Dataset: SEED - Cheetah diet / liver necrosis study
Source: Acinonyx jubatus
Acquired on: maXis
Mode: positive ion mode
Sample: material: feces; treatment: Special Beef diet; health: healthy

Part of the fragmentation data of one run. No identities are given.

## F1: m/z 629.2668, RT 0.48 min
            mass    rel. int. [%]
=================================
        280.1295              100
        483.2114               71
        204.0866               62
        126.0551               57
        263.1032               48
        133.0608               32
        120.0826               32
        484.2081               23
        363.1625               18
        281.1334               17

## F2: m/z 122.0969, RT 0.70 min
            mass    rel. int. [%]
=================================
        105.0698              100
        103.0546               71
         77.0393               51
         79.0547               38
         95.0505               21
        105.0462               17
        106.0733               10
        104.0561                8
         78.0423                6
         80.0546                3

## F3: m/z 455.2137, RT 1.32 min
            mass    rel. int. [%]
=================================
        223.0723              100
        195.0769               74
        116.0706               28
        224.0739               12
        294.1484               10
        196.0777                9
        322.1418                6
        213.0905                6
        161.0728                5
        232.1469                5

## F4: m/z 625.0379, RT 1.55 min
            mass    rel. int. [%]
=================================
        622.0283              100
        623.0310               17
        540.0067               11
        477.9911                4
        558.0161                4
        393.9700                3
        475.9942                2
        455.9885                2

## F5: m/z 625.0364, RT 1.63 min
            mass    rel. int. [%]
=================================
        622.0285              100
        623.0316               18
        540.0067               11
        477.9894                4
        558.0172                4
        475.9938                2
        393.9706                2

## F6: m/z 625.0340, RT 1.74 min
            mass    rel. int. [%]
=================================
        622.0289              100
        623.0320               17
        540.0063               12
        477.9895                5
        558.0181                4
        475.9952                3
        455.9878                2
        393.9716                2

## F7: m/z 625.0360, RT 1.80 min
            mass    rel. int. [%]
=================================
        622.0291              100
        623.0318               19
        540.0062               11
        477.9890                4
        558.0180                4
        393.9715                2
        475.9963                2
        455.9884                2

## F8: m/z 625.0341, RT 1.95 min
            mass    rel. int. [%]
=================================
        622.0290              100
        623.0317               18
        540.0067               11
        477.9892                4
        558.0156                3
        475.9942                2
        393.9719                2

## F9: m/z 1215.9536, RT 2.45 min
            mass    rel. int. [%]
=================================
        188.0914              100
        608.2308               90
        170.0810               47
        204.0887               46
        421.1466               32
        138.0545               27
        218.0679               25
        168.0660               24
        609.2378               21
        405.1550               17

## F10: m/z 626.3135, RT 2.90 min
            mass    rel. int. [%]
=================================
        623.0319              100
        624.0358               32
        541.0098               11
        226.1185               10
        622.0298                5
        559.0200                5
        477.9944                4
        456.9904                4
        201.0894                3
        185.1647                3

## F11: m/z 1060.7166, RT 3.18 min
            mass    rel. int. [%]
=================================
        187.1089              100
        204.0880               18
       1060.7284               10
        188.1115               10
        366.1362                8
        159.0921                7
        302.1184                5
        286.1746                5
        186.0801                5
        999.0252                4

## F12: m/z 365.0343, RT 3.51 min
            mass    rel. int. [%]
=================================
        285.0779              100
        270.0488               15
        286.0807               13
        126.0237                9
        177.0596                8
        229.0881                6
        137.0425                6
        271.0583                5

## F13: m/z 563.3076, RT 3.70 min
            mass    rel. int. [%]
=================================
        329.1604              100
        437.3523               94
        442.2411               89
        213.0861               84
        288.1179               81
        177.0544               64
        414.2418               57
        312.1334               53
        509.3578               52
        359.1609               51

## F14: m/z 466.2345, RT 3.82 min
            mass    rel. int. [%]
=================================
        344.1730              100
        345.1771               34
        285.1597               23
        343.1677               20
        466.2336                7
        346.1852                7
        215.1003                6
        270.1378                5
        344.0039                5
        379.0317                5

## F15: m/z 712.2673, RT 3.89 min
            mass    rel. int. [%]
=================================
        712.2675              100
        550.2160               37
        551.2188               12
        534.2499                9
        568.2241                6
        409.2364                5
        552.2200                4
        535.2505                3
        569.2310                2
        696.3013                2

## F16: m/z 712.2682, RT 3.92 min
            mass    rel. int. [%]
=================================
        712.2665              100
        550.2158               49
        551.2172               15
        534.2488               13
        568.2272                6
        409.2337                5
        552.2116                5
        535.2511                4
        498.2326                4
        696.2974                4

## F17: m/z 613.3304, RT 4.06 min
            mass    rel. int. [%]
=================================
        613.3282              100
        373.1790               39
        488.3138               17
        489.3194               14
        550.2191               10
        494.2217                8
        463.2092                7
        136.0738                6
        184.0784                6
        585.2548                6

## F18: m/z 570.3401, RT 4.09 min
            mass    rel. int. [%]
=================================
        184.0748              100
        104.1073               30
        412.2113               18
        570.3480               13
        568.2264               12
        552.3266                8
        534.3214                7
        185.0726                5
        567.3524                5
        568.3204                4

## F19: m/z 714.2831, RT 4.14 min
            mass    rel. int. [%]
=================================
        714.2826              100
        698.3179               10
        552.2316                6
        536.2666                6
        699.3184                4
        573.3040                3
        553.2324                2
        411.2507                2
        700.3230                2
        537.2690                1

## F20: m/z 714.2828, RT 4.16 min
            mass    rel. int. [%]
=================================
        714.2832              100
        698.3163               11
        536.2646                9
        552.2315                7
        699.3213                4
        573.3062                3
        553.2313                2
        537.2701                2
        518.2574                2
        411.2530                2

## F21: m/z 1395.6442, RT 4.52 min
            mass    rel. int. [%]
=================================
        289.0923              100
        229.0709               36
        169.0498               30
        439.3560               19
        290.0959               15
        457.3696               15
        163.0605               10
        127.0397               10
        109.0296                8
        421.3480                7

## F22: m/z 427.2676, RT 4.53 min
            mass    rel. int. [%]
=================================
        427.2690              100
        425.2558               14
        107.0880               11
         95.0867               10
        144.1010               10
        119.0843                8
         85.0300                7
        183.1124                7
        123.1194                6
        191.1797                6

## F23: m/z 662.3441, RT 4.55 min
            mass    rel. int. [%]
=================================
        462.2677              100
        463.2707               30
        480.2770               20
        337.2533               18
        126.0223                9
        464.2684                8
        208.0647                6
        481.2804                6
        338.2590                5
        319.2428                3

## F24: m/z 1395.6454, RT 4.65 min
            mass    rel. int. [%]
=================================
        169.0498              100
        289.0921               44
        439.3581               43
        229.0701               43
        109.0281               29
        457.3681               29
        421.3465               25
        440.3616               14
        163.0603               13
        458.3727               10

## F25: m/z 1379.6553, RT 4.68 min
            mass    rel. int. [%]
=================================
        169.0492              100
        439.3555               67
        289.0917               48
        229.0723               47
        457.3731               44
        109.0289               38
        421.3436               36
        421.1340               19
        440.3611               18
        141.0195               17

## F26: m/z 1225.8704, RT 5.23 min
            mass    rel. int. [%]
=================================
        373.2745              100
        355.2640               55
        817.5824               27
        374.2778               26
        818.5861               15
        356.2673               14
        799.5723                8
        391.2850                8
        819.5900                4
        375.2805                4

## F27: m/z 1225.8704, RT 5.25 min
            mass    rel. int. [%]
=================================
        373.2745              100
        355.2640               57
        374.2782               26
        817.5824               24
        356.2673               14
        818.5849               13
        391.2850                7
        799.5726                7
        800.5765                4
        375.2805                4

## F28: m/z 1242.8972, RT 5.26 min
            mass    rel. int. [%]
=================================
        426.3224              100
        373.2744               99
        817.5823               52
        431.2773               42
        355.2640               42
        818.5862               28
        374.2780               27
        427.3249               26
        839.5638               15
        391.2851               14

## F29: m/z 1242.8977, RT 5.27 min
            mass    rel. int. [%]
=================================
        373.2744              100
        426.3220               70
        431.2777               54
        355.2643               40
        817.5853               33
        427.3263               20
        391.2873               17
        818.5886               15
        374.2792               15
        356.2695               13

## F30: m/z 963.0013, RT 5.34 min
            mass    rel. int. [%]
=================================
        507.1363              100
        423.3616               54
        717.4095               38
        622.0302               30

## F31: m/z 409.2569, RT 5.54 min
            mass    rel. int. [%]
=================================
        409.2565              100
        191.1774                7
        367.1772                6
        135.1184                4
        311.1606                4
        189.1613                4
        148.0038                4
        149.1354                4

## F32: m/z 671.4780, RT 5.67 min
            mass    rel. int. [%]
=================================
        373.2272              100
        355.2168               34
        374.2298               21
        671.4709               10
        356.2198                9
        391.2380                7
        337.2116                4
        355.1598                2
        361.2328                2
        375.2285                2

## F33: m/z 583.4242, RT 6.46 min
            mass    rel. int. [%]
=================================
        311.1904              100
        329.2013               90
        347.2115               58
        583.4255               23
        293.1769               20
        312.1937               18
        330.2039               17
        348.2156               15
        294.1820                5
        313.1892                4

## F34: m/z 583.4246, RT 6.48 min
            mass    rel. int. [%]
=================================
        329.2010              100
        311.1896               82
        347.2122               56
        293.1802               35
        330.2039               23
        583.4226               20
        348.2156                9
        312.1907                9
        294.1812                8
        315.1903                6

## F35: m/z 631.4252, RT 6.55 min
            mass    rel. int. [%]
=================================
        335.1893              100
        353.2001               68
        317.1770               45
        336.1901               26
        354.2029               18
        318.1823                8
        337.1920                4
        595.4059                4
        259.0858                3
        341.2079                3

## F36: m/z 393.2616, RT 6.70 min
            mass    rel. int. [%]
=================================
        393.2613              100
        337.2023               32
        335.1683               18
        355.2139               14
        353.1766               11
        319.1929               10
        351.1654                8
        336.1673                7
        253.1113                6
        317.9970                6

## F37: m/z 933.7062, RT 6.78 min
            mass    rel. int. [%]
=================================
        635.4561              100
        355.2166               95
        636.4602               40
        337.2065               40
        356.2196               20
        339.1917               12
        343.2230               11
        637.4655               10
        373.2264                9
        338.2102                8

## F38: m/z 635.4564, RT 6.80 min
            mass    rel. int. [%]
=================================
        355.2159              100
        337.2056               80
        356.2192               21
        338.2091               12
        373.2273               11
        635.4538                8
        319.1952                7
        261.1026                7
        243.0908                5
        339.2022                4

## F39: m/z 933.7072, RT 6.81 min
            mass    rel. int. [%]
=================================
        635.4565              100
        355.2166               95
        337.2065               43
        636.4581               34
        356.2184               18
        343.2227               12
        339.1924               10
        373.2283                9
        637.4636                8
        338.2081                8

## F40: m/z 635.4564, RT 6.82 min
            mass    rel. int. [%]
=================================
        355.2159              100
        337.2057               64
        356.2181               19
        338.2097               12
        373.2251               11
        319.1943               10
        635.4489                7
        243.0892                5
        225.0799                4
        261.1017                4

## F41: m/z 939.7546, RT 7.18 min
            mass    rel. int. [%]
=================================
        639.4880              100
        640.4914               40
        357.2320               29
        375.2426               17
        339.2211               14
        345.2375               13
        641.4954                8
        358.2345                6
        340.2267                3
        376.2482                2

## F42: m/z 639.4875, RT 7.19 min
            mass    rel. int. [%]
=================================
        357.2320              100
        339.2215               85
        375.2422               37
        639.4866               27
        321.2083               20
        358.2360               18
        340.2246               18
        376.2457               10
        322.2135                6
        341.2214                3

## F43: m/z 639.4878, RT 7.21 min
            mass    rel. int. [%]
=================================
        339.2209              100
        357.2316               99
        375.2424               50
        639.4863               32
        321.2124               22
        358.2330               17
        340.2245               16
        376.2480               10
        359.2374                4
        322.2143                4

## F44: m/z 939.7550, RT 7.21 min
            mass    rel. int. [%]
=================================
        639.4882              100
        640.4901               42
        357.2315               36
        339.2238               17
        375.2413               14
        345.2366               14
        641.4940                7
        376.2464                6
        340.2286                4
        642.4955                3

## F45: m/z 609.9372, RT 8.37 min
            mass    rel. int. [%]
=================================
        283.2574              100
        505.3300               65

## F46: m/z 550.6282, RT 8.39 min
            mass    rel. int. [%]
=================================
        550.6283              100
        355.0700               35
        299.0642               27
        223.0645               24
        285.0079               23
        281.0501               15
        225.0457               14
        267.0014               12
        371.1049               10
        356.0735               10

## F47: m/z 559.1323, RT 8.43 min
            mass    rel. int. [%]
=================================
        559.1313              100
        357.0696               18
        287.0063               14
        225.0556               14
        301.0596               13
        224.0635                9
        358.0673                8
        355.0695                7
        223.0627                7
        207.0311                7

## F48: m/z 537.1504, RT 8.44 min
            mass    rel. int. [%]
=================================
        355.0711              100
        285.0101               39
        299.0626               35
        225.0433               30
        223.0647               25
        267.0008               20
        356.0695               19
         73.0469               18
        371.0980               13
        300.0637               12

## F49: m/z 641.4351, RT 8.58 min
            mass    rel. int. [%]
=================================
        641.4332              100
        638.6052               11
        639.6149                9
        311.2962                7
        171.0139                7
        389.2485                6
        283.2598                5
        391.3105                5

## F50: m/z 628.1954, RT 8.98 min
            mass    rel. int. [%]
=================================
        355.0714              100
        223.0655               56
        299.0621               44
        285.0089               41
        356.0707               35
        266.9996               27
        371.1021               27
        359.0307               26
        225.0439               23
        281.0509               15

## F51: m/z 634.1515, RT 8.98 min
            mass    rel. int. [%]
=================================
        634.1509              100
        357.0707               15
        358.0732               11
        356.0735               10
        301.0658                6
        311.2951                6
        374.0986                5
        287.0056                4
        355.0733                4
        224.0641                4

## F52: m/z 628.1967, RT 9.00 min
            mass    rel. int. [%]
=================================
        355.0702              100
        223.0639               55
        285.0109               45
        299.0630               36
        356.0699               34
        359.0302               27
        225.0448               21
        371.1019               19
        357.0675               19
        266.9989               17

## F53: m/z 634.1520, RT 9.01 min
            mass    rel. int. [%]
=================================
        634.1514              100
        358.0699               10
        357.0669                8
        300.0640                7
        356.0671                7
        225.0415                6
        283.2692                6
        359.0647                6
        301.0597                6
        287.0062                5

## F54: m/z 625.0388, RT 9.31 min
            mass    rel. int. [%]
=================================
        622.0297              100
        623.0329               18
        540.0069               11
        477.9912                4
        558.0176                3
        475.9958                3
        393.9715                2

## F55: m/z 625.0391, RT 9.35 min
            mass    rel. int. [%]
=================================
        622.0295              100
        623.0325               18
        540.0075               13
        477.9906                4
        558.0164                3
        475.9946                2
        393.9715                2

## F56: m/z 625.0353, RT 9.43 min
            mass    rel. int. [%]
=================================
        622.0295              100
        623.0324               17
        540.0071               10
        477.9902                4
        558.0176                3
        475.9963                2
        455.9897                2
        393.9717                2

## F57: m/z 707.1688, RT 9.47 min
            mass    rel. int. [%]
=================================
        707.1700              100
        357.0678               13
        355.0718               10
        223.0641                9
        356.0699                7
        301.0593                6
        371.0985                6
        361.0306                6
        299.0630                5
        285.0101                5

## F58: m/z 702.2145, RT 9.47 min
            mass    rel. int. [%]
=================================
        355.0707              100
        223.0640               45
        299.0635               44
        371.1022               37
        359.0279               35
        356.0720               34
        429.0910               32
        285.0108               26
        281.0512               23
         73.0479               22

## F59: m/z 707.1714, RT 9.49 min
            mass    rel. int. [%]
=================================
        707.1675              100
        357.0668               14
        355.0668               11
        356.0766                8
        431.0827                7
        223.0645                7
        361.0273                5
        360.0297                5
        301.0579                5
        373.1005                4

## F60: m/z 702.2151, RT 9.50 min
            mass    rel. int. [%]
=================================
        355.0710              100
        223.0648               65
        299.0648               39
        359.0297               36
        356.0719               32
        371.1018               32
        429.0880               30
        357.0741               23
        225.0449               20
        341.0212               20
